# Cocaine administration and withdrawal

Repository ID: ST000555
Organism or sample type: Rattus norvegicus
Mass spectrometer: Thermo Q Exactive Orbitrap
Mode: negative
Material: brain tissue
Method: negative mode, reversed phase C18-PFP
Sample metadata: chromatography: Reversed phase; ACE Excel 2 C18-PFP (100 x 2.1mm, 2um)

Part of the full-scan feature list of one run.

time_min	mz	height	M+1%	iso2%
1.96	261.2	9.5e3	-	-
1.96	210.1	9.2e3	-	-
1.96	556.2	9.0e3	51	-
1.96	803.5	8.1e3	-	-
1.96	418.2	7.6e3	-	-
1.96	532.3	7.5e3	54	-
1.96	417.2	7.5e3	-	-
1.96	390.2	7.3e3	-	-
1.96	544.1	6.9e3	-	-
1.96	376.2	6.2e3	-	-
1.96	703.2	6.1e3	-	-
1.96	722.2	6.1e3	-	-
1.96	301.1	6.0e3	-	-
1.96	552.2	5.8e3	-	-
1.96	327.2	5.8e3	-	-
1.96	167.1	5.8e3	-	-
1.96	474.2	5.8e3	-	-
1.96	284.2	5.7e3	-	-
1.96	262.2	5.7e3	-	-
1.97	351.2	2.2e4	39	-
1.97	675.3	1.9e4	33	18
1.97	355.1	1.4e4	-	-
1.97	862.5	1.1e4	-	-
1.97	518.2	9.8e3	-	-
1.97	459.2	9.7e3	-	-
1.97	205.0	9.1e3	-	-
1.97	349.2	8.9e3	-	-
1.97	246.2	8.3e3	-	-
1.97	389.1	7.3e3	-	-
1.97	720.2	6.5e3	-	-
1.97	890.1	6.3e3	-	-
1.97	449.1	6.0e3	-	-
1.97	521.3	6.0e3	-	-
1.97	258.2	2.1e4	-	-
1.97	358.2	1.4e4	-	-
1.97	387.1	1.1e4	-	-
1.97	264.2	7.5e3	-	-
1.97	606.2	7.3e3	42	-
1.97	388.1	7.2e3	-	-
1.97	279.1	6.9e3	32	-
1.97	409.2	6.0e3	-	-
1.97	557.1	5.9e3	-	-
1.97	460.2	5.8e3	-	-
1.98	178.1	3.4e4	17	6
1.98	445.1	1.7e4	21	-
1.99	266.0	3.3e4	-	-
1.99	134.0	1.6e4	-	-
1.99	822.9	8.5e3	35	-
1.99	361.2	8.1e3	-	-
1.99	430.2	6.0e3	-	-
2.00	304.1	2.7e4	12	30
2.00	488.4	9.9e3	-	-
2.00	823.2	7.5e3	-	-
2.00	373.2	6.6e3	-	-
2.01	283.1	9.8e3	-	-
2.01	745.1	8.7e3	-	-
2.01	775.4	8.4e3	-	-
2.01	300.1	8.3e3	-	-
2.01	694.6	3.5e4	26	-
2.01	651.4	7.1e3	-	-
2.02	194.1	2.5e4	11	-
2.02	725.1	1.5e4	-	-
2.02	267.1	7.5e3	-	-
2.02	961.2	7.0e3	90	-
2.03	592.2	1.3e4	-	-
2.03	251.2	1.2e4	-	-
2.03	402.2	6.3e3	44	-
2.04	590.3	1.8e4	41	-
2.04	331.1	7.8e3	-	-
2.05	313.1	2.6e4	-	-
2.05	680.3	1.8e4	47	-
2.05	178.1	1.3e4	-	-
2.05	311.1	1.7e4	32	-
2.06	810.2	1.9e4	49	22
2.06	175.1	1.7e4	-	-
2.06	174.0	1.3e4	-	-
2.06	406.3	1.0e4	-	-
2.06	425.2	9.8e3	-	-
2.07	411.1	2.1e4	25	-
2.07	493.9	1.6e4	-	-
2.07	438.0	1.2e4	-	-
2.07	179.1	8.6e3	-	-
2.07	116.0	7.0e3	-	-
2.07	930.1	6.7e3	-	-
2.08	754.1	3.2e4	37	18
2.08	540.2	1.9e4	27	14
2.08	257.3	1.6e4	-	-
2.08	776.3	1.2e4	-	-
2.08	728.4	1.0e4	40	-
2.08	616.2	8.8e3	-	-
2.08	182.0	2.6e4	-	-
2.09	680.3	2.9e4	30	-
2.09	549.2	2.5e4	28	-
2.09	502.0	1.0e4	-	-
2.09	315.2	9.9e3	-	-
2.09	261.2	6.3e3	-	-
2.09	138.0	6.0e3	-	-
2.10	766.2	2.2e4	27	-
2.10	395.2	1.7e4	17	-
2.10	129.1	1.1e4	-	-
2.10	434.1	9.0e3	-	-
2.10	420.3	7.2e3	25	29
2.11	221.2	1.3e4	-	-
2.11	267.2	6.1e3	-	-
2.11	488.2	1.2e4	-	-
2.12	376.8	3.1e4	-	-
2.12	863.9	2.5e4	59	-
2.12	677.2	1.9e4	44	-
2.12	537.2	1.8e4	51	27
2.12	236.1	1.4e4	24	-
2.12	514.3	1.3e4	-	-
2.12	424.0	1.0e4	-	-
2.12	886.1	5.7e3	-	-
2.13	260.1	2.1e4	-	-
2.13	675.2	1.9e4	-	-
2.13	676.4	1.4e4	-	-
2.13	212.1	1.1e4	-	-
2.13	164.0	9.5e3	-	-
2.13	348.1	8.1e3	-	-
2.13	773.0	7.9e3	-	-
2.13	691.0	6.8e3	-	-
2.14	576.2	2.0e4	41	-
2.14	615.0	1.0e4	-	-
2.14	707.2	8.4e3	47	-
2.14	288.2	2.4e4	14	14
2.14	874.3	1.4e4	-	-
2.14	378.1	1.2e4	-	-
2.14	705.1	1.0e4	-	-
2.14	617.1	9.0e3	32	-
2.14	616.2	7.9e3	-	-
2.14	540.2	7.5e3	-	-
2.15	682.3	1.5e4	-	-
2.15	801.0	6.4e3	-	-
2.15	936.2	5.8e3	-	-
2.16	772.7	2.4e4	45	21
2.16	454.2	1.6e4	-	-
2.16	737.3	1.6e4	-	-
2.16	795.0	1.0e4	-	-
2.16	241.2	9.2e3	-	-
2.16	810.6	9.1e3	70	-
2.16	599.1	5.9e3	-	-
2.16	751.9	3.6e4	48	21
2.16	797.0	1.9e4	-	-
2.16	392.1	1.8e4	21	-
2.16	798.0	1.8e4	-	-
2.16	604.1	1.1e4	-	-
2.16	921.9	1.1e4	-	-
2.16	744.0	1.1e4	-	-
2.16	603.2	1.1e4	-	-
2.16	587.4	1.0e4	-	-
2.16	692.0	9.5e3	-	-
2.16	746.0	9.5e3	-	-
2.16	640.0	9.4e3	-	-
2.16	372.2	8.6e3	-	-
2.16	993.8	6.5e3	64	-
2.16	659.0	6.3e3	-	-
2.17	859.4	3.3e4	47	-
2.17	828.3	1.2e4	-	-
2.17	455.2	9.4e3	-	-
2.17	761.0	8.6e3	46	-
2.17	523.8	6.9e3	-	-
2.17	627.0	6.3e3	-	-
2.17	805.1	6.2e3	58	-
2.17	595.4	6.2e3	-	-
2.18	650.4	2.9e4	-	-
2.18	647.4	2.7e4	-	-
2.18	596.2	2.2e4	29	-
2.18	254.0	2.0e4	-	-
2.18	253.1	2.0e4	-	-
2.18	563.1	1.8e4	-	-
2.18	727.0	1.5e4	-	-
2.18	858.6	1.4e4	-	-
2.18	625.3	1.4e4	-	-
2.18	275.2	1.4e4	-	-
2.18	335.2	1.3e4	-	-
2.18	438.4	1.2e4	-	-
2.18	664.3	1.1e4	-	-
2.18	827.7	1.1e4	-	-
2.18	588.2	1.0e4	48	-
2.18	857.2	9.4e3	-	-
2.18	688.5	9.3e3	-	-
2.18	625.9	8.1e3	-	-
2.18	306.2	8.0e3	-	-
2.18	462.7	6.9e3	-	-
2.18	670.4	6.9e3	-	-
2.18	821.0	6.7e3	-	-
2.18	669.2	6.5e3	-	-
2.18	522.5	6.3e3	-	-
2.18	321.1	6.0e3	-	-
2.18	953.8	5.9e3	-	-
2.19	206.2	2.6e4	-	-
2.19	649.3	2.2e4	-	-
2.19	275.0	1.9e4	-	-
2.19	559.6	1.7e4	-	-
2.19	316.2	1.4e4	30	-
2.19	855.1	1.4e4	52	-
2.19	314.1	1.4e4	-	-
2.19	680.1	1.2e4	35	-
2.19	665.3	9.8e3	51	-
2.19	888.4	8.9e3	-	-
